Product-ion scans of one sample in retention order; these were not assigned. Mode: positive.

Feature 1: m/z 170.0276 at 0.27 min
strong (>30%): 124.023 142.034
medium (5-30%): 86.991 96.062 105.005 119.018 125.021 128.017 129.014 130.003 143.035 146.025 152.040 152.071 160.045 161.037 165.023
weak (<5%): 84.958 97.031 107.972 112.076 114.068 124.086 126.022 126.038 137.028 138.031 140.021 142.009 144.000 144.026 147.012 151.044 153.031 166.002 168.032

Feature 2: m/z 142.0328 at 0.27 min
strong (>30%): 101.007 124.024 142.033
medium (5-30%): 97.968 119.020 123.053 126.021 130.039 137.026
weak (<5%): 82.999 98.972 102.009 121.011 125.025 132.028 132.043 133.034 135.000 139.022

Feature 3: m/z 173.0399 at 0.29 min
strong (>30%): 173.040
weak (<5%): 84.956 88.989 101.007 110.007 111.052 112.073 125.983 128.070 129.062 129.101 131.948 133.035 139.996 144.033 145.034 145.098 146.031 149.012 149.033 149.963 150.045 150.088 151.110 155.980 157.053 158.078 162.003 162.041 168.000

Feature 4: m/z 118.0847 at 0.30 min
strong (>30%): 101.058 118.085
medium (5-30%): 100.075
weak (<5%): 83.049 102.062

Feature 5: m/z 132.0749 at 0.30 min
strong (>30%): 132.075
medium (5-30%): 90.054 114.088
weak (<5%): 78.894 84.083 86.061 86.093 87.046 87.994 88.027 88.037 91.061 95.034 100.071 112.019 114.067 115.084 116.065 121.011 125.010 129.995

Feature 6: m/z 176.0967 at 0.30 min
strong (>30%): 159.074
medium (5-30%): 87.042 98.059 112.074 113.068 114.065 115.083 116.069 130.088 140.068 158.078 160.088
weak (<5%): 84.081 85.026 88.035 90.056 97.027 99.041 99.061 102.088 102.972 106.041 111.031 120.030 125.077 127.053 133.032 135.060 137.028 146.029 150.964 152.077 156.027 159.040 165.033 169.060

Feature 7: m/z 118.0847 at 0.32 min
strong (>30%): 118.085
medium (5-30%): 100.075 101.059
weak (<5%): 83.047 102.063

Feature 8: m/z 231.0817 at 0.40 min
strong (>30%): 231.080
medium (5-30%): 85.082 86.093 87.058 97.075 100.075 102.051 109.070 114.018 116.069 116.964 132.100 132.955 134.044 138.967 144.977 148.969 154.014 161.029 162.962 169.105 170.052 171.073 176.023 179.039 181.039 182.114 186.007 190.954 191.035 201.052 202.045 202.976 212.100 213.031 213.121

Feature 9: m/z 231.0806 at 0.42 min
strong (>30%): 231.080
medium (5-30%): 84.081 86.092 99.047 100.074 113.057 114.090 116.066 132.955 136.042 141.066 143.043 144.013 153.028 154.054 154.077 157.989 162.966 170.045 172.948 174.995 177.104 181.001 182.001 185.165 187.068 188.065 195.093 196.117 197.055 204.977 212.094 213.089 214.113 221.082 222.995

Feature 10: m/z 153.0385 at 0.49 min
strong (>30%): 153.038
medium (5-30%): 106.048 109.990 130.961 134.939 135.030 136.013 140.980 148.974
weak (<5%): 135.048

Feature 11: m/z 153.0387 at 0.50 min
strong (>30%): 153.037
medium (5-30%): 96.087 103.949 110.035 127.999 130.956 135.020 136.113 142.030
weak (<5%): 109.989 130.015 134.056 148.974

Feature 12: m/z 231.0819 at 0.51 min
strong (>30%): 231.083
medium (5-30%): 86.975 95.050 98.973 102.088 126.088 129.977 132.063 132.089 132.958 144.061 145.034 145.056 153.040 161.030 164.072 167.080 173.045 180.989 183.968 184.106 185.155 186.034 186.080 189.056 190.955 190.997 191.971 207.005 210.069 213.145
weak (<5%): 142.949 160.998 168.050 171.070 212.991

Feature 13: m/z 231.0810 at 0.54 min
strong (>30%): 231.084
medium (5-30%): 83.046 86.094 98.976 116.969 120.059 126.953 127.044 129.048 130.990 131.978 132.957 137.136 139.989 140.113 144.957 153.053 154.965 157.091 158.015 163.025 167.032 175.042 186.014 188.021 188.125 188.921 195.056 196.094 197.046 202.051 207.017 212.104 214.126 216.118 221.090

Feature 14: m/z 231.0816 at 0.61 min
strong (>30%): 231.080
medium (5-30%): 86.033 100.071 111.068 127.089 127.936 144.959 145.962 150.966 157.079 170.040 194.042 213.163 221.106
weak (<5%): 84.045 114.051 172.950 194.062 195.111 211.070 213.076 228.140

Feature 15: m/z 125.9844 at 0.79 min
strong (>30%): 84.958
medium (5-30%): 85.965 102.968 115.026

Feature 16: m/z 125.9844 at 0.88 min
strong (>30%): 84.959
medium (5-30%): 102.970 109.033 119.022 125.983

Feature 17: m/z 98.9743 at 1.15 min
strong (>30%): 98.975
medium (5-30%): 87.088

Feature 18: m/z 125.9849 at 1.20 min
strong (>30%): 84.959
medium (5-30%): 98.056 100.936 102.967
weak (<5%): 125.984

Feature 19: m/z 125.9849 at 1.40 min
strong (>30%): 84.959
medium (5-30%): 102.970 124.036 125.986
weak (<5%): 113.941

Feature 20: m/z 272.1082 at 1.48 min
strong (>30%): 272.112
medium (5-30%): 108.049 126.072 128.065 134.092 137.044 139.035 153.027 173.090 182.084 183.964 184.989 186.999 208.094 209.039 211.077 220.019 224.978 225.039 228.946 239.016 245.140 250.055 253.048 254.135 255.128 262.077 270.109
weak (<5%): 247.919 251.993

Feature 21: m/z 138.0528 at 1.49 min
strong (>30%): 138.054
medium (5-30%): 78.947 92.002 94.064 98.973 116.002 116.988 120.043 120.991 126.960 127.976 134.996

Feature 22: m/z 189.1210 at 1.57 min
strong (>30%): 132.100 143.116 189.124
medium (5-30%): 84.041 86.096 97.027 109.045 112.046 114.052 133.103 160.971 162.009 171.112 175.023
weak (<5%): 116.981

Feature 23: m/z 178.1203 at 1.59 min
strong (>30%): 178.120
medium (5-30%): 91.054 98.972 109.064 114.064 119.048 123.055 127.022 130.085 146.013 147.020 149.006 153.954 158.978
weak (<5%): 112.072 120.049 137.102 147.042 150.010 151.133 159.005 160.002 167.023 169.010

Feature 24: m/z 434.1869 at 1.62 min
strong (>30%): 434.189
medium (5-30%): 169.096 323.154 375.153 392.173 432.197
weak (<5%): 110.055 121.068 129.133 165.101 170.101 176.981 177.072 178.100 180.063 201.065 240.167 256.100 257.084 257.110 259.722 261.077 270.124 296.194 319.125 334.117 351.149 370.160 377.116 395.277 408.298 414.184 416.179 418.182 419.117 425.843

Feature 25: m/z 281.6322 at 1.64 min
strong (>30%): 97.028 134.058 135.028 137.043 140.076 148.078 188.001 213.125 235.078 235.129 240.003 248.105 250.058 273.137 280.098 280.129
medium (5-30%): 116.069 127.050 130.085 136.159 156.077 158.995 171.087 195.080 203.090 203.110 208.070 213.103 215.139 221.135 229.126 234.950 238.135 248.063 259.807 264.114

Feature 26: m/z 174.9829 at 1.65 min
strong (>30%): 132.957 155.971
medium (5-30%): 84.080 98.948 98.974 111.981 112.065 114.944 124.078 128.991 130.090 142.950 143.971 150.965 151.057 151.091 154.971 156.972 157.976 167.072 168.976 170.961 171.025

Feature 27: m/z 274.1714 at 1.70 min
strong (>30%): 113.115 114.064 137.053 157.129 170.095 173.988 174.099 175.104 180.102 183.110 185.125 197.132 207.012 243.171 244.136 251.001 251.095 253.086 255.120 262.067
medium (5-30%): 86.096 134.094 139.022 149.069 160.058 169.139 192.106 205.053 211.052 237.120

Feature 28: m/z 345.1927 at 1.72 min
strong (>30%): 343.182 345.191
medium (5-30%): 83.046 84.080 84.995 99.013 114.057 117.106 125.065 130.046 173.046 175.121 176.077 184.094 187.097 188.085 196.129 201.090 206.078 209.090 222.132 229.073 241.119 269.122 271.116 276.140 281.194 294.165 299.130 319.127 321.665 327.196 328.172 329.127 335.061 339.166

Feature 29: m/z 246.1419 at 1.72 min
strong (>30%): 246.144
medium (5-30%): 85.027 86.095 100.073 104.962 110.061 116.071 118.091 125.059 132.099 133.059 140.011 145.100 146.056 149.067 149.960 152.078 155.056 156.048 156.073 161.108 164.110 171.998 194.091 199.058 201.093 201.122 203.039 203.118 209.039 215.033 221.098 229.109 231.114 235.063 236.143

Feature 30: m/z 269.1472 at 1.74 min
strong (>30%): 269.146
medium (5-30%): 84.081 112.051 116.070 123.055 136.058 137.060 147.111 151.079 152.049 159.085 163.083 166.078 169.093 173.093 183.092 196.071 199.153 202.086 205.115 207.114 211.066 218.063 222.110 225.055 246.063 247.134 253.110 266.030

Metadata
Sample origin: Mus musculus
Instrument: maXis
Preparation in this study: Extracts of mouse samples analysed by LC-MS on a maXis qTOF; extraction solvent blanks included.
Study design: Mouse liver samples from models of steatohepatitis progressing to hepatocellular carcinoma (MUP-uPA diet model and STAM model) with different immune-deficient genotypes. Metabolomics compares genotypes against wild type.
Dataset: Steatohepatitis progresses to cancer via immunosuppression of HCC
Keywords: HCC, NAFLD, NASH
